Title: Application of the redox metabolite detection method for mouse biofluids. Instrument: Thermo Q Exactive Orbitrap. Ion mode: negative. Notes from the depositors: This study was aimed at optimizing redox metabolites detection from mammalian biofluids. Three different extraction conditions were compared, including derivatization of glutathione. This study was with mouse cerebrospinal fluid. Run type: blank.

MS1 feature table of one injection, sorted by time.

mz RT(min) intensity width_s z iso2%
89.043 13.64 1.8e4 15 - -
130.087 13.64 1.8e4 20 - -
251.149 13.64 1.4e4 15 - -
241.057 13.67 1.6e4 12 - -
234.932 13.67 1.5e4 4 - -
319.900 13.67 1.5e4 7 - -
136.033 13.71 1.7e4 13 - -
262.153 13.71 1.4e4 20 - -
97.030 13.71 1.4e4 37 - -
139.015 13.71 1.3e4 9 - -
181.959 13.71 1.3e4 24 - -
102.064 13.71 1.2e4 24 - -
299.914 13.71 1.2e4 6 - -
77.970 13.71 1.2e4 24 - -
182.010 13.75 2.6e4 218 - -
213.150 13.75 1.5e4 31 - -
165.056 13.75 1.4e4 11 - -
253.144 13.75 1.2e4 26 - -
362.855 13.78 2.5e4 8 - -
224.028 13.78 2.1e4 6 - -
121.066 13.82 1.6e4 16 - -
225.025 13.82 1.2e4 15 - -
167.108 13.82 1.2e4 18 - -
241.181 13.82 1.1e4 10 - -
159.103 13.86 2.0e4 26 - -
130.096 13.86 1.8e4 40 - -
153.031 13.86 1.5e4 18 - -
206.163 13.86 1.5e4 15 - -
280.236 13.86 1.4e4 11 - -
315.058 13.86 1.2e4 10 - -
428.825 13.86 1.1e4 9 - -
182.964 13.89 1.8e4 13 - -
251.165 13.89 1.6e4 12 - -
139.077 13.89 1.6e4 9 - -
192.103 13.89 1.6e4 14 - -
207.103 13.89 1.3e4 9 - -
113.097 13.89 1.3e4 11 - -
321.896 13.89 1.2e4 11 - -
166.015 13.93 1.9e4 12 - -
125.024 13.93 1.9e4 12 - -
197.155 13.93 1.8e4 36 - -
234.932 13.93 1.5e4 14 - -
126.092 13.93 1.5e4 18 - -
254.926 13.93 1.1e4 9 - -
130.087 13.97 1.6e4 18 - -
322.872 13.97 1.5e4 13 - -
176.942 13.97 1.5e4 20 - -
109.029 13.97 1.4e4 10 - -
181.087 13.97 1.2e4 12 - -
322.863 13.97 1.2e4 16 - -
366.941 13.97 1.2e4 13 - -
410.825 14.00 2.2e4 15 - -
179.989 14.00 2.1e4 12 - -
294.135 14.00 1.5e4 20 - -
151.051 14.00 1.4e4 16 - -
105.936 14.00 1.3e4 8 - -
221.155 14.00 1.2e4 6 - -
125.097 14.03 2.4e4 35 - -
236.174 14.03 1.8e4 21 - -
398.873 14.03 1.5e4 5 - -
259.921 14.03 1.5e4 6 - -
247.931 14.03 1.3e4 12 - -
223.134 14.05 2.6e4 5 - -
108.022 14.05 1.9e4 13 - -
239.129 14.05 1.3e4 20 - -
127.051 14.05 1.2e4 7 - -
211.145 14.05 1.2e4 16 - -
408.900 14.05 1.2e4 5 - -
266.151 14.05 1.1e4 10 - -
157.051 14.08 2.3e4 119 - -
105.056 14.08 2.2e4 31 - -
242.221 14.08 1.8e4 9 - -
193.123 14.08 1.5e4 6 - -
197.958 14.08 1.3e4 15 - -
380.864 14.10 1.3e4 7 - -
94.038 14.10 1.6e4 22 - -
355.878 14.10 1.6e4 6 - -
186.115 14.10 1.5e4 11 - -
139.077 14.10 1.4e4 9 - -
241.057 14.10 1.4e4 6 - -
172.106 14.10 1.4e4 13 - -
410.837 14.10 1.3e4 6 - -
280.236 14.10 1.3e4 5 - -
436.827 14.10 1.2e4 5 - -
136.017 14.10 1.2e4 18 - -
156.952 14.13 1.8e4 74 - -
125.024 14.13 1.8e4 12 - -
251.165 14.13 1.8e4 6 - -
183.139 14.13 1.6e4 6 - -
94.030 14.13 1.5e4 14 - -
152.044 14.13 1.4e4 8 - -
181.959 14.13 1.3e4 6 - -
127.004 14.15 2.2e4 11 - -
227.129 14.15 1.9e4 5 - -
292.891 14.15 1.5e4 6 - -
239.140 14.15 1.4e4 5 - -
163.040 14.15 1.4e4 49 - -
167.071 14.15 1.4e4 9 - -
235.134 14.15 1.3e4 3 - -
116.072 14.15 1.2e4 11 - -
